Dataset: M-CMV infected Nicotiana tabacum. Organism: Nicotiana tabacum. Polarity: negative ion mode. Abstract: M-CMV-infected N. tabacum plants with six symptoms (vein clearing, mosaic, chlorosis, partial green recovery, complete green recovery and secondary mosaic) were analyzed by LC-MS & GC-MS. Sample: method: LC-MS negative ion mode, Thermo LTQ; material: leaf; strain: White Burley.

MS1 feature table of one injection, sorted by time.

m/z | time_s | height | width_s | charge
595.4 | 203 | 5.1e2 | 9 | -
462.4 | 203 | 5.0e2 | 7 | -
391.1 | 203 | 5.3e2 | 4 | -
385.1 | 203 | 5.1e2 | 9 | -
223.0 | 204 | 2.0e3 | 3 | -
625.2 | 204 | 9.8e2 | 3 | 1
439.3 | 204 | 8.6e2 | 6 | 1
345.3 | 204 | 6.0e2 | 13 | -
675.7 | 204 | 5.3e2 | 4 | -
312.3 | 204 | 5.0e2 | 3 | -
315.0 | 204 | 1.1e3 | 6 | -
300.2 | 204 | 9.0e2 | 3 | -
96.3 | 205 | 1.6e3 | 13 | -
819.3 | 205 | 2.3e3 | 2 | 1
266.7 | 205 | 1.0e3 | 9 | -
463.3 | 205 | 9.6e2 | 3 | -
272.9 | 205 | 8.6e2 | 5 | -
342.7 | 205 | 6.1e2 | 4 | -
236.4 | 206 | 1.2e3 | 5 | -
921.1 | 206 | 9.8e2 | 2 | 1
285.2 | 206 | 7.7e2 | 3 | -
616.3 | 206 | 5.4e2 | 4 | -
510.6 | 206 | 5.3e2 | 4 | -
531.2 | 206 | 5.0e2 | 9 | -
243.0 | 206 | 3.7e3 | 3 | -
245.0 | 206 | 3.0e3 | 2 | -
533.0 | 206 | 5.2e2 | 2 | -
343.3 | 207 | 3.9e3 | 4 | 1
569.3 | 207 | 6.9e2 | 6 | -
509.5 | 207 | 5.6e2 | 9 | -
411.1 | 207 | 4.4e3 | 3 | 1
455.0 | 207 | 3.8e3 | 2 | -
477.1 | 207 | 1.0e3 | 3 | 1
479.4 | 207 | 9.1e2 | 3 | -
859.4 | 207 | 7.7e2 | 2 | 1
418.4 | 207 | 7.5e2 | 5 | -
954.1 | 208 | 2.1e3 | 3 | 1
454.5 | 208 | 1.7e3 | 4 | -
402.1 | 208 | 1.7e3 | 3 | -
317.3 | 208 | 1.1e3 | 8 | -
404.1 | 208 | 1.1e3 | 3 | -
314.8 | 208 | 8.7e2 | 10 | -
611.3 | 208 | 6.0e2 | 7 | -
492.5 | 208 | 5.8e2 | 4 | -
612.5 | 208 | 5.6e2 | 6 | -
142.2 | 208 | 3.8e3 | 3 | -
252.1 | 208 | 9.8e2 | 3 | -
642.3 | 208 | 5.1e2 | 6 | -
346.7 | 208 | 5.0e2 | 4 | -
141.1 | 209 | 1.2e3 | 110 | -
803.3 | 209 | 1.0e3 | 3 | -
608.3 | 209 | 7.1e2 | 4 | 1
661.5 | 209 | 5.0e2 | 4 | -
444.4 | 209 | 1.3e3 | 2 | 1
514.3 | 209 | 8.8e2 | 2 | -
390.2 | 209 | 5.4e2 | 6 | -
709.5 | 209 | 5.4e2 | 5 | 1
287.1 | 209 | 5.2e2 | 15 | -
519.2 | 210 | 2.5e3 | 2 | 1
560.7 | 210 | 8.0e2 | 2 | -
521.3 | 210 | 7.5e2 | 4 | -
583.2 | 210 | 5.8e2 | 6 | -
601.0 | 210 | 2.6e3 | 2 | 1
355.1 | 210 | 2.4e3 | 3 | -
525.3 | 210 | 1.3e3 | 2 | -
577.9 | 210 | 6.7e2 | 4 | 1
337.2 | 210 | 5.5e2 | 9 | -
484.2 | 211 | 1.5e3 | 2 | 1
486.3 | 211 | 1.0e3 | 5 | -
666.3 | 211 | 1.0e3 | 3 | 1
365.3 | 211 | 6.3e2 | 4 | -
506.3 | 211 | 5.8e2 | 2 | -
258.2 | 211 | 5.5e2 | 4 | -
548.6 | 211 | 5.1e2 | 7 | -
366.4 | 211 | 5.0e2 | 13 | -
625.3 | 211 | 4.1e3 | 2 | 1
517.3 | 211 | 2.6e3 | 3 | 1
549.3 | 211 | 2.0e3 | 4 | 1
442.3 | 211 | 1.7e3 | 2 | 1
684.4 | 211 | 1.5e3 | 2 | 1
393.2 | 211 | 1.1e3 | 3 | -
612.2 | 211 | 1.0e3 | 4 | -
272.5 | 211 | 9.7e2 | 12 | -
505.4 | 211 | 7.7e2 | 5 | -
647.3 | 211 | 6.5e2 | 3 | -
342.3 | 211 | 6.4e2 | 7 | -
328.4 | 211 | 6.4e2 | 5 | -
585.4 | 211 | 5.4e2 | 11 | -
372.3 | 211 | 5.4e2 | 8 | -
154.1 | 212 | 1.4e3 | 4 | -
648.2 | 212 | 7.0e2 | 5 | 1
321.0 | 212 | 6.6e2 | 3 | -
343.2 | 212 | 1.8e3 | 3 | -
449.3 | 212 | 1.2e3 | 2 | -
383.1 | 212 | 9.5e2 | 7 | -
330.2 | 212 | 7.7e2 | 6 | -
356.3 | 212 | 6.0e2 | 7 | -
363.2 | 212 | 5.5e2 | 8 | -
461.1 | 212 | 5.4e2 | 9 | -
144.2 | 213 | 2.9e3 | 7 | -
220.4 | 213 | 1.4e3 | 4 | -
237.0 | 213 | 1.1e3 | 11 | -
884.4 | 213 | 9.1e2 | 2 | 1
820.2 | 213 | 6.2e2 | 5 | -
334.4 | 213 | 5.4e2 | 16 | -
382.7 | 213 | 5.0e2 | 7 | -
195.1 | 213 | 1.3e3 | 2 | -
335.0 | 213 | 6.3e2 | 10 | -
491.4 | 213 | 5.8e2 | 7 | -
427.1 | 213 | 5.7e2 | 13 | -
417.0 | 213 | 5.0e2 | 9 | -
573.3 | 214 | 8.2e2 | 4 | -
574.4 | 214 | 5.0e2 | 4 | 1
284.3 | 214 | 1.8e3 | 5 | -
435.3 | 214 | 1.2e3 | 3 | -
286.1 | 214 | 9.8e2 | 3 | -
507.4 | 215 | 1.6e3 | 3 | 1
731.1 | 215 | 1.5e3 | 4 | 1
522.3 | 215 | 1.3e3 | 3 | -
490.4 | 215 | 1.2e3 | 4 | -
189.1 | 215 | 1.1e3 | 4 | -
401.2 | 215 | 6.6e2 | 9 | -
469.4 | 215 | 6.3e2 | 9 | -
623.3 | 215 | 5.5e2 | 7 | -
239.1 | 215 | 4.0e3 | 3 | 1
250.4 | 215 | 2.2e3 | 12 | -
851.3 | 215 | 1.7e3 | 5 | -
520.0 | 215 | 6.8e2 | 6 | -
608.5 | 216 | 2.0e3 | 3 | -
449.2 | 216 | 1.2e3 | 3 | -
238.4 | 216 | 7.7e2 | 6 | -
715.2 | 216 | 6.5e2 | 4 | -
595.4 | 216 | 5.9e2 | 4 | -
411.0 | 216 | 5.3e2 | 3 | -
373.1 | 216 | 1.1e3 | 4 | -
938.4 | 216 | 7.9e2 | 4 | -
422.2 | 216 | 6.5e2 | 3 | -
523.3 | 216 | 5.1e2 | 5 | 1
789.2 | 217 | 2.6e3 | 2 | 1
983.3 | 217 | 2.6e3 | 6 | -
616.3 | 217 | 1.0e3 | 2 | -
535.3 | 217 | 9.6e2 | 7 | -
804.4 | 217 | 6.3e2 | 3 | -
811.3 | 217 | 6.0e2 | 3 | -
435.7 | 217 | 6.0e2 | 3 | -
399.2 | 217 | 5.8e2 | 7 | -
657.4 | 217 | 1.5e3 | 3 | -
250.2 | 217 | 1.1e3 | 3 | -
865.4 | 217 | 6.9e2 | 6 | -
394.1 | 217 | 5.8e2 | 4 | -
215.2 | 218 | 2.4e3 | 3 | -
206.2 | 218 | 1.0e3 | 6 | -
577.3 | 218 | 9.1e2 | 3 | -
852.4 | 218 | 8.5e2 | 6 | -
579.2 | 218 | 6.7e2 | 4 | 1
413.2 | 218 | 3.3e3 | 3 | -
228.2 | 218 | 3.0e3 | 3 | -
379.3 | 218 | 1.6e3 | 3 | -
315.2 | 218 | 1.5e3 | 2 | -
601.0 | 218 | 1.2e3 | 5 | 1
494.0 | 218 | 1.0e3 | 2 | -
456.3 | 218 | 5.7e2 | 3 | -
486.7 | 218 | 5.7e2 | 4 | -
659.5 | 218 | 5.0e2 | 5 | -
444.4 | 219 | 3.0e3 | 2 | 1
461.4 | 219 | 2.0e3 | 2 | -
468.3 | 219 | 1.3e3 | 3 | -
331.2 | 219 | 9.7e2 | 2 | -
864.6 | 219 | 9.3e2 | 4 | -
160.1 | 219 | 9.3e2 | 7 | -
471.4 | 219 | 8.6e2 | 6 | -
487.5 | 219 | 5.3e2 | 4 | -
883.8 | 219 | 4.6e3 | 3 | -
895.4 | 219 | 2.0e3 | 2 | 1
859.1 | 219 | 1.9e3 | 2 | -
866.3 | 219 | 8.2e2 | 4 | 1
727.4 | 219 | 5.8e2 | 2 | -
483.3 | 219 | 5.4e2 | 7 | -
611.2 | 219 | 5.2e2 | 2 | -
948.4 | 219 | 5.0e2 | 4 | -
856.9 | 220 | 2.3e3 | 5 | -
984.4 | 220 | 1.9e3 | 2 | 1
742.4 | 220 | 1.1e3 | 4 | 1
705.6 | 220 | 1.1e3 | 2 | -
275.0 | 220 | 5.8e2 | 17 | -
905.4 | 220 | 5.5e2 | 5 | -
856.2 | 220 | 5.5e2 | 5 | -
446.4 | 220 | 1.8e3 | 2 | -
585.3 | 220 | 1.2e3 | 2 | 1
407.3 | 220 | 8.2e2 | 5 | -
853.4 | 220 | 8.1e2 | 12 | -
258.4 | 220 | 8.1e2 | 5 | -
473.5 | 220 | 5.0e2 | 7 | -
720.4 | 221 | 3.0e3 | 2 | 1
221.1 | 221 | 2.8e3 | 6 | -
603.0 | 221 | 1.9e3 | 3 | 1
499.2 | 221 | 1.6e3 | 3 | -
736.3 | 221 | 1.3e3 | 3 | -
355.2 | 221 | 8.5e2 | 3 | -
559.4 | 221 | 6.8e2 | 3 | -
850.5 | 221 | 5.8e2 | 8 | -
758.4 | 221 | 5.6e2 | 4 | -
924.4 | 221 | 5.0e3 | 2 | 1
837.4 | 221 | 2.0e3 | 3 | 1
265.0 | 221 | 1.2e3 | 3 | -
488.4 | 221 | 1.2e3 | 5 | -
222.2 | 221 | 9.9e2 | 6 | -
420.4 | 221 | 9.0e2 | 3 | -
852.3 | 221 | 8.5e2 | 2 | -
873.5 | 221 | 6.9e2 | 2 | -
542.5 | 221 | 5.2e2 | 5 | -
673.5 | 222 | 6.1e2 | 5 | -
481.3 | 222 | 3.6e3 | 3 | 1
517.3 | 222 | 1.7e3 | 3 | 1
192.3 | 222 | 1.1e3 | 5 | -
86.2 | 222 | 8.6e2 | 6 | -
375.2 | 222 | 7.0e2 | 6 | -
490.7 | 222 | 6.1e2 | 6 | -
350.4 | 222 | 5.6e2 | 14 | -
819.4 | 223 | 2.8e3 | 3 | -
749.4 | 223 | 5.2e2 | 3 | -
509.5 | 223 | 2.6e3 | 2 | 1
884.4 | 223 | 1.9e3 | 2 | 1
891.2 | 223 | 1.5e3 | 2 | 1
267.0 | 224 | 1.1e3 | 7 | -
890.6 | 224 | 8.5e2 | 3 | -
485.2 | 224 | 7.0e2 | 6 | -
316.9 | 224 | 6.1e2 | 8 | -
224.2 | 224 | 8.3e2 | 4 | -
489.5 | 224 | 6.9e2 | 7 | -
412.9 | 224 | 5.0e2 | 5 | -
321.1 | 225 | 2.8e3 | 2 | 1
600.3 | 225 | 9.8e2 | 2 | -
364.4 | 225 | 5.5e2 | 23 | -
253.2 | 225 | 3.6e3 | 2 | -
965.4 | 225 | 1.4e3 | 2 | 1
351.1 | 225 | 1.3e3 | 2 | 1
424.3 | 225 | 6.4e2 | 3 | -
632.5 | 225 | 5.9e2 | 8 | -
702.6 | 225 | 5.4e2 | 4 | -
406.5 | 225 | 5.1e2 | 5 | -
938.2 | 226 | 4.8e3 | 2 | 1
587.5 | 226 | 2.1e3 | 2 | 1
293.3 | 226 | 1.3e3 | 3 | -
477.4 | 226 | 7.8e2 | 5 | -
405.3 | 226 | 7.8e2 | 3 | -
391.1 | 226 | 7.2e2 | 6 | -
316.1 | 226 | 6.3e2 | 4 | -
748.4 | 226 | 6.2e2 | 3 | -
292.4 | 226 | 5.5e2 | 3 | -
539.2 | 226 | 5.2e2 | 4 | -
444.4 | 226 | 2.1e3 | 3 | -
576.4 | 226 | 1.8e3 | 2 | -
337.2 | 226 | 1.7e3 | 3 | 1
349.3 | 226 | 6.9e2 | 3 | -
289.2 | 227 | 3.6e3 | 2 | 1
516.6 | 227 | 2.9e3 | 3 | -
327.3 | 227 | 1.3e3 | 3 | -
373.0 | 227 | 1.3e3 | 5 | 1
601.2 | 227 | 8.3e2 | 5 | 1
419.1 | 227 | 8.1e2 | 4 | -
428.5 | 227 | 6.1e2 | 7 | -
448.3 | 227 | 5.9e2 | 5 | -
505.2 | 227 | 5.1e2 | 5 | -
698.4 | 227 | 1.3e3 | 3 | -
387.3 | 227 | 1.0e3 | 3 | -
823.3 | 227 | 9.6e2 | 4 | -
696.4 | 227 | 9.5e2 | 3 | -
443.3 | 227 | 9.0e2 | 6 | -
315.0 | 227 | 8.4e2 | 8 | -
809.4 | 227 | 8.4e2 | 4 | -
437.2 | 227 | 7.8e2 | 5 | -
533.3 | 227 | 6.7e2 | 17 | 1
140.1 | 227 | 6.3e2 | 11 | -
397.0 | 227 | 6.0e2 | 4 | -
865.5 | 227 | 5.4e2 | 3 | -
356.3 | 227 | 5.1e2 | 4 | -
644.6 | 227 | 5.0e2 | 3 | -
447.3 | 227 | 4.9e2 | 18 | -
325.2 | 228 | 1.8e3 | 3 | 1
281.3 | 228 | 1.7e3 | 5 | -
280.4 | 228 | 1.3e3 | 3 | -
313.2 | 228 | 1.1e3 | 4 | -
852.4 | 228 | 1.1e3 | 3 | 1
983.2 | 228 | 7.5e2 | 3 | 1
399.5 | 228 | 6.7e2 | 2 | -
278.3 | 228 | 6.5e2 | 22 | -
363.3 | 228 | 5.7e2 | 3 | -
429.4 | 228 | 5.4e2 | 5 | -
841.2 | 228 | 5.3e2 | 3 | -
476.5 | 228 | 5.1e2 | 4 | -
819.3 | 228 | 3.7e3 | 2 | 1
439.1 | 228 | 3.0e3 | 3 | 1
441.2 | 228 | 2.1e3 | 3 | 1
329.2 | 228 | 1.7e3 | 4 | -
319.4 | 228 | 1.2e3 | 3 | -
453.4 | 228 | 1.2e3 | 3 | 1
160.2 | 228 | 1.1e3 | 8 | -
404.2 | 228 | 6.4e2 | 5 | -
475.3 | 228 | 6.4e2 | 12 | -
604.3 | 228 | 5.2e2 | 7 | -
636.8 | 228 | 5.2e2 | 3 | -
857.3 | 229 | 4.6e3 | 2 | 1
825.5 | 229 | 1.5e3 | 2 | -
856.7 | 229 | 1.4e3 | 2 | -
377.1 | 229 | 1.3e3 | 2 | -
879.9 | 229 | 1.3e3 | 2 | -
847.4 | 229 | 9.7e2 | 2 | -
435.3 | 229 | 8.4e2 | 4 | -
345.2 | 229 | 7.7e2 | 3 | -
899.1 | 229 | 6.9e2 | 3 | -
895.7 | 229 | 6.6e2 | 3 | -
869.6 | 229 | 6.0e2 | 3 | -
218.2 | 229 | 5.7e2 | 12 | -
339.2 | 229 | 2.3e3 | 2 | -
417.2 | 229 | 1.8e3 | 7 | -
873.2 | 229 | 1.5e3 | 2 | 1
864.6 | 229 | 1.1e3 | 4 | -
870.6 | 229 | 1.0e3 | 2 | -
257.2 | 230 | 8.9e2 | 7 | -
661.4 | 230 | 5.8e2 | 9 | -
247.1 | 230 | 6.4e2 | 19 | -
636.4 | 230 | 5.5e2 | 2 | -
423.2 | 231 | 1.1e3 | 3 | -
701.6 | 231 | 5.8e2 | 2 | -
433.1 | 231 | 5.7e2 | 13 | -
793.3 | 231 | 5.2e2 | 5 | -
301.3 | 231 | 2.8e3 | 2 | -
285.2 | 231 | 1.5e3 | 3 | -
519.4 | 231 | 1.2e3 | 4 | -
527.3 | 231 | 9.4e2 | 3 | -
343.3 | 231 | 9.0e2 | 3 | -
509.3 | 231 | 8.5e2 | 4 | -
258.7 | 231 | 6.7e2 | 7 | -
412.5 | 231 | 6.5e2 | 5 | -
501.0 | 231 | 5.1e2 | 5 | -
369.1 | 232 | 4.8e3 | 3 | 1
821.3 | 232 | 4.6e3 | 3 | 1
395.2 | 232 | 1.8e3 | 3 | -
429.3 | 232 | 1.0e3 | 3 | -
391.4 | 232 | 9.5e2 | 3 | -
432.2 | 232 | 9.2e2 | 3 | -
286.6 | 232 | 6.3e2 | 17 | -
288.1 | 232 | 6.0e2 | 3 | -
713.0 | 232 | 5.7e2 | 2 | -
468.4 | 232 | 1.6e3 | 3 | -
453.4 | 232 | 1.5e3 | 3 | -
515.1 | 232 | 9.4e2 | 3 | -
491.3 | 232 | 7.9e2 | 3 | -
543.4 | 232 | 6.5e2 | 3 | 1
462.5 | 232 | 6.0e2 | 8 | -
490.5 | 232 | 5.6e2 | 3 | -
485.2 | 233 | 1.7e3 | 5 | 1
587.1 | 233 | 1.4e3 | 3 | 1
843.4 | 233 | 1.0e3 | 3 | 1
402.3 | 233 | 1.0e3 | 5 | -
385.1 | 233 | 7.4e2 | 7 | -
865.2 | 233 | 6.1e2 | 5 | 1
388.5 | 233 | 6.0e2 | 5 | -
827.4 | 233 | 1.9e3 | 3 | 1
315.1 | 233 | 1.3e3 | 6 | -
849.4 | 233 | 1.0e3 | 3 | 1
291.1 | 233 | 8.2e2 | 4 | -
826.6 | 233 | 6.7e2 | 5 | -
378.5 | 233 | 6.1e2 | 3 | -
449.3 | 234 | 4.4e3 | 2 | 1
659.3 | 234 | 1.5e3 | 4 | -
622.6 | 234 | 5.1e2 | 5 | -
445.4 | 234 | 2.2e3 | 2 | -
437.2 | 234 | 9.2e2 | 2 | 1
96.2 | 234 | 8.4e2 | 4 | -
265.0 | 234 | 8.1e2 | 6 | -
282.3 | 234 | 7.4e2 | 23 | -
334.9 | 234 | 7.3e2 | 5 | -
487.3 | 234 | 6.5e2 | 13 | 1
769.6 | 234 | 5.6e2 | 2 | -
658.5 | 234 | 5.5e2 | 4 | -
365.3 | 234 | 5.3e2 | 6 | -
733.2 | 235 | 4.5e3 | 3 | 1
400.6 | 235 | 1.1e3 | 7 | -
188.1 | 235 | 9.8e2 | 68 | -
317.4 | 235 | 7.5e2 | 14 | -
364.7 | 235 | 6.6e2 | 10 | -
478.7 | 235 | 5.3e2 | 9 | -
818.6 | 235 | 5.2e2 | 3 | -
90.2 | 235 | 2.5e3 | 69 | -
390.9 | 235 | 6.5e2 | 4 | -
340.3 | 236 | 1.3e3 | 2 | -
467.4 | 236 | 9.0e2 | 3 | -
382.3 | 236 | 6.3e2 | 2 | -
333.1 | 236 | 5.3e2 | 8 | -
476.4 | 236 | 5.0e2 | 13 | -
316.8 | 236 | 4.9e2 | 8 | -
803.3 | 236 | 5.1e3 | 2 | 1
425.0 | 236 | 2.7e3 | 3 | 1
201.1 | 236 | 1.4e3 | 5 | -
424.3 | 236 | 1.2e3 | 3 | -
906.4 | 236 | 6.9e2 | 3 | 1
631.5 | 236 | 6.0e2 | 3 | -
625.3 | 236 | 5.9e2 | 3 | -
